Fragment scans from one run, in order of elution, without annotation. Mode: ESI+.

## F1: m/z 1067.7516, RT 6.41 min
1065.7338:7
1067.7511:1000

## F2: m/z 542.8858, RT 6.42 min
99.0446:110
157.0950:209
172.9554:108
186.9729:114
215.1418:79
254.9643:90
256.2492:76
429.2806:77
524.3378:1000
524.8386:690
525.3396:252
540.5332:203

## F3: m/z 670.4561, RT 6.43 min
519.2557:5
668.7663:6
670.4554:1000

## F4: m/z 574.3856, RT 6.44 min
110.0394:6
157.0945:5
183.1246:12
211.1223:12
223.1347:17
251.1328:17
252.1319:8
326.1923:9
545.3616:116
545.8641:53
546.3643:10
553.3649:11
553.8683:8
571.3605:7
571.6915:6
574.3842:1000

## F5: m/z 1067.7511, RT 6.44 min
1065.7336:26
1067.7510:1000

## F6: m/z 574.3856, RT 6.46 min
157.0969:6
183.1249:5
211.1239:7
223.1357:7
251.1320:8
545.3654:13
545.8653:7
553.3616:15
553.8642:9
574.3853:1000

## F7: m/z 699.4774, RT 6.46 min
117.0580:5
162.0477:6
524.4787:5
669.4470:13
669.9462:7
670.4562:65
670.9565:33
671.4582:11
675.4023:6
699.4776:1000

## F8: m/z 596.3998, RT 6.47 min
157.0953:12
200.9293:6
214.9473:9
228.9635:24
309.3126:6
310.2963:18
327.3229:7
519.2664:8
574.3909:6
575.3791:12
575.8724:8
585.3794:14
596.3986:1000

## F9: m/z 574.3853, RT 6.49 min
553.3596:13
553.8624:10
574.3853:1000

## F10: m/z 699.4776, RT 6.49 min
117.0589:8
669.4497:7
670.4536:11
670.9645:5
699.4777:1000

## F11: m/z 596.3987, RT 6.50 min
64.9388:7
214.9457:9
228.9633:18
310.2993:21
327.3254:15
378.9686:5
519.2623:10
567.0345:5
575.3679:10
576.3737:7
585.3754:20
585.8805:17
586.3857:5
596.3976:1000

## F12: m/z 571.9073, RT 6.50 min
99.0467:80
157.0959:268
183.1219:78
211.1209:99
214.9458:89
223.1323:68
251.1355:106
429.2790:115
553.3594:1000
553.8642:482
554.3645:128
568.3853:141
568.8853:315
569.3939:98
569.8937:67

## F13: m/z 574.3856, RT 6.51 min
553.3604:14
553.8620:9
574.3854:1000

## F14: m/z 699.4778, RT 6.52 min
669.4503:7
669.9497:5
699.4773:1000

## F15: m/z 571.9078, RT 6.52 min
99.0459:110
157.0958:301
211.1220:55
214.9452:57
215.1433:72
223.1343:93
251.1327:84
371.2264:61
429.2731:56
553.3600:1000
553.8623:594
554.3640:192
568.8829:117
569.3869:119

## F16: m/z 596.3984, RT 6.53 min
64.9373:7
157.0930:11
172.9545:14
200.9313:7
214.9481:24
228.9647:32
295.1364:17
309.3117:8
310.2941:51
311.3006:9
327.3244:22
328.3261:11
501.2758:7
519.2582:27
554.3755:7
566.3306:7
574.3792:18
575.3665:12
585.3792:61
585.8799:18
593.5859:8
596.3980:1000

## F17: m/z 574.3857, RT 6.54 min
553.3618:12
553.8656:6
574.3853:1000

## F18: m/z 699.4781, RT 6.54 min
117.0592:6
669.4460:7
699.4780:1000

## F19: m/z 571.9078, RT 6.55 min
99.0457:92
157.0960:446
211.1238:90
214.9464:99
223.1362:75
228.9639:68
251.1318:79
326.1933:117
371.2316:90
429.2700:70
553.3621:1000
553.8641:678
554.3635:182
554.8630:93
569.3892:77

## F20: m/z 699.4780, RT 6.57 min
117.0585:5
669.4457:9
669.9520:5
699.4769:1000

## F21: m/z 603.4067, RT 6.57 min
157.0949:6
519.2581:11
574.3857:74
574.8876:37
575.3873:17
582.3840:9
582.8807:6
600.7227:13
601.0603:12
601.3939:6
603.4074:1000

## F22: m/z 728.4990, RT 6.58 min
117.0590:9
194.9799:20
233.1557:5
537.4813:5
574.3841:15
574.8903:12
684.4517:6
685.4400:48
686.4404:23
687.4454:6
691.9575:6
698.4685:20
698.9680:15
699.4767:139
699.9786:74
700.4816:25
700.9790:6
703.1360:5
728.4995:1000

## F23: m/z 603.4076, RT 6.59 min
157.0952:7
519.2589:8
574.3861:13
574.8837:7
582.3820:13
582.8873:6
600.7245:6
603.4069:1000

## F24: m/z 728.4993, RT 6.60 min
175.1072:6
194.9807:12
685.4348:29
686.4439:15
698.4712:12
698.9682:6
699.4771:47
699.9797:25
700.4820:12
728.4989:1000

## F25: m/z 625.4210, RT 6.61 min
393.9632:21
477.9847:45
540.0037:97
558.0132:34
622.0295:1000
623.0315:228
625.4201:642

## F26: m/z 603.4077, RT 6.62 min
157.0955:7
582.3820:13
582.8874:9
603.4072:1000

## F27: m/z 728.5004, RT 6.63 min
117.0594:7
175.1091:5
194.9805:8
685.4386:24
686.4374:10
698.4673:8
698.9714:5
699.4775:14
699.9758:6
708.1279:5
728.4996:1000

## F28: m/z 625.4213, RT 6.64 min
455.9839:21
477.9847:37
540.0034:101
558.0137:35
622.0284:1000
623.0312:211
625.4197:552

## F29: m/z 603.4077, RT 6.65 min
582.3826:11
582.8834:8
603.4071:1000

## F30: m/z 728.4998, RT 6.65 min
685.4382:17
686.4380:7
698.4709:6
698.9716:7
699.4794:6
728.4990:1000

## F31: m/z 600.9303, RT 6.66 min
99.0459:82
115.0422:54
157.0957:190
215.1445:50
519.2570:104
582.3840:385
582.8845:279
583.3858:92
597.4069:97
597.9047:77
598.3345:42
598.3968:1000
598.8969:729
599.3289:44
599.4005:369

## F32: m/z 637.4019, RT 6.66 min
603.4056:1000
603.9084:715
604.4097:335
604.9119:99
633.9325:63
634.4293:23
635.0872:27
635.4130:20

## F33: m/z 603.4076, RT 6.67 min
157.0953:5
582.3832:11
582.8863:6
603.4073:1000

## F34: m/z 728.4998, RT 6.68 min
194.9806:7
603.4042:5
685.4377:18
686.4421:8
698.4636:6
698.9697:7
728.4993:1000

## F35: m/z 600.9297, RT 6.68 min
99.0470:60
157.0951:205
215.1436:62
429.2740:47
519.2537:160
520.2569:66
582.3859:476
582.8860:324
583.3844:71
583.8837:65
597.9130:41
598.3317:82
598.3989:1000
598.8971:499
599.4011:296

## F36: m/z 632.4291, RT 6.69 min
603.4067:174
603.9089:108
604.4092:26
604.9100:6
612.4047:6
629.4063:12
629.7380:10
630.0783:6
630.4094:7
632.4290:1000

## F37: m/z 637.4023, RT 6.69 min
603.4066:1000
603.9077:655
604.4099:272
604.9112:78
605.4131:36
633.4334:69
633.9329:266
634.4333:82
634.7487:56
634.9337:21
635.0803:45
635.4177:42

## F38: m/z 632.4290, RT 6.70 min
603.4066:81
603.9073:38
604.4102:11
611.4048:9
629.4042:8
629.7402:11
630.0767:5
632.4287:1000

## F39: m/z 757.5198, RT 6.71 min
117.0589:8
603.9123:7
604.4149:7
632.9336:7
720.4839:13
720.9789:8
727.4894:26
727.9905:22
728.5001:225
729.0007:165
729.4998:51
730.0019:16
738.5059:22
738.7590:19
739.0086:23
739.2587:19
739.5169:9
753.7825:12
754.0208:8
754.1335:12
754.4674:15
757.5208:1000

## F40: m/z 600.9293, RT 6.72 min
99.0448:60
157.0952:89
214.9483:48
215.1395:45
228.9631:73
489.2281:58
501.2724:50
519.2607:253
520.2577:117
576.3805:52
582.3819:263
582.8895:172
583.3886:94
597.6952:50
598.3352:143
598.3971:1000
598.8987:823
599.3383:68
599.3984:328

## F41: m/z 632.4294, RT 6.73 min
603.4083:9
603.9062:6
611.4051:7
629.4041:8
629.7432:7
630.0741:6
632.4293:1000

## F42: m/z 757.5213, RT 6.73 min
117.0591:6
175.1072:9
413.2571:7
632.4264:7
727.4913:20
727.9963:11
728.4990:67
729.0010:36
729.5052:15
738.5026:6
738.7590:22
739.0046:14
739.2559:8
739.5132:6
753.7751:12
754.0170:8
755.4939:6
757.5210:1000

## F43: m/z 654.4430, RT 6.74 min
157.0955:13
214.9502:6
228.9644:9
244.1105:42
245.1137:13
440.2400:6
519.2538:17
629.4034:7
629.7385:9
633.4207:8
633.9234:5
634.7473:5
635.4200:8
643.4214:12
643.9227:8
651.4001:14
651.7434:10
652.4025:6
654.4428:1000

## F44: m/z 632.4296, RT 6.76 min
157.0960:6
611.4056:7
629.4075:6
629.7433:5
632.4295:1000

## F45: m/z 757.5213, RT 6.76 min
413.2569:12
632.4276:7
632.9315:6
727.4916:11
728.5008:17
728.9943:10
738.5023:9
738.7612:11
739.0134:7
739.2571:9
753.7700:9
754.0187:9
754.4705:8
757.5215:1000

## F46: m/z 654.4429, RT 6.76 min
169.1086:9
197.1070:11
214.9456:7
244.1114:46
295.1394:7
310.1961:7
440.2417:11
519.2584:21
520.2643:7
605.7290:6
629.4044:10
629.7382:14
632.4333:7
633.4235:7
633.9207:6
634.7504:5
643.4209:20
643.9261:15
651.4083:7
651.7415:9
652.0795:7
654.4427:1000

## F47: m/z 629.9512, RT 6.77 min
99.0454:211
157.0951:513
371.2308:100
429.2749:126
605.4010:150
605.7333:121
611.4066:1000
611.9060:515
612.4031:195
626.4240:264
626.9300:480
627.4357:239
627.9324:150

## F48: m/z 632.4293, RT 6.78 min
157.0959:6
611.4066:9
629.7444:6
632.4291:1000

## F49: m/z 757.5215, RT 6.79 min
117.0583:6
727.4891:10
727.9906:5
728.4967:6
738.5065:8
738.7567:10
739.0081:7
739.2590:6
753.7715:5
754.0232:6
757.5210:1000

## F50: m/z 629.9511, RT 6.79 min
99.0451:145
157.0959:678
429.2708:137
605.4052:119
611.4047:1000
611.9072:765
612.4077:242
626.4246:270
626.9302:475
627.4285:151
628.3564:130

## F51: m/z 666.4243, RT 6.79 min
632.4295:1000
632.9308:746
633.4327:345
633.9315:124
634.4340:24
662.4536:21
662.9554:71
663.4514:43

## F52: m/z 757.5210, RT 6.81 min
117.0596:6
727.4872:7
727.9950:6
728.4988:5
738.5031:10
738.7565:15
739.0082:15
739.2617:8
753.7715:8
754.0226:8
757.5205:1000

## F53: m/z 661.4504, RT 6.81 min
157.0956:9
632.4285:219
632.9307:122
633.4299:25
633.9333:9
640.4305:7
658.7641:12
659.1016:13
659.4293:10
661.4507:1000

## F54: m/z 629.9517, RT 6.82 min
99.0465:190
157.0952:738
215.1436:180
429.2689:120
487.3152:121
610.4003:137
611.4062:1000
611.9062:585
612.4081:291
626.4166:156
626.9260:120

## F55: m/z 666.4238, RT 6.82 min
519.2552:23
632.4280:1000
632.9307:703
633.4308:340
633.9315:106
634.4349:29
662.4529:91
662.9547:301
663.4509:130
663.7703:48
663.9568:21
664.1009:30
664.4312:22

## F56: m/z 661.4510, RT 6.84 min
157.0953:6
632.4277:74
632.9297:43
633.4351:7
640.4243:8
658.7623:6
659.1033:7
659.4355:5
661.4501:1000

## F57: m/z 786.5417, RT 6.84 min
117.0582:8
632.4254:7
661.4496:11
726.8059:7
727.1534:10
727.4844:13
749.5038:10
750.0043:9
753.2698:10
753.5148:8
756.5099:26
757.0125:28
757.5209:248
758.0225:168
758.5278:50
759.0195:15
761.1750:10
761.5208:8
767.7847:7
768.0274:8
768.2812:9
786.5414:1000

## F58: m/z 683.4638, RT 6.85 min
243.1159:6
421.1288:5
519.2620:7
551.3265:6
654.4525:5
658.7682:8
659.1034:5
662.4387:6
662.9461:6
663.4379:18
663.7690:14
664.1014:5
672.9562:7
680.0900:6
680.4224:5
681.3239:6
681.4243:7
683.4634:1000

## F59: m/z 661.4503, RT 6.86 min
157.0955:6
632.4270:11
632.9310:7
640.4249:6
661.4496:1000

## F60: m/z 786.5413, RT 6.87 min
175.1084:7
233.1548:5
661.4471:9
661.9496:9
662.4576:6
749.4967:5
753.2641:7
753.5165:7
756.5090:24
757.0177:14
757.5198:76
758.0204:50
758.5199:22
759.0287:7
760.8347:9
761.1731:6
761.5040:13
767.7855:7
768.0248:10
768.2800:6
782.8118:9
786.5416:1000

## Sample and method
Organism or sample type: Paenibacillus
Instrument: impact HD
Study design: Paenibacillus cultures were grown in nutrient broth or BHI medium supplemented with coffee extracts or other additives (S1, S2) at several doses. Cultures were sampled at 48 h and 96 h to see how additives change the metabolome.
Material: bacterial culture extract
Medium: BHI
Treatment: no additive
Time: 48 h
Title: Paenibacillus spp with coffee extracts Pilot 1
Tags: Paenibacillus, Coffee
Accession: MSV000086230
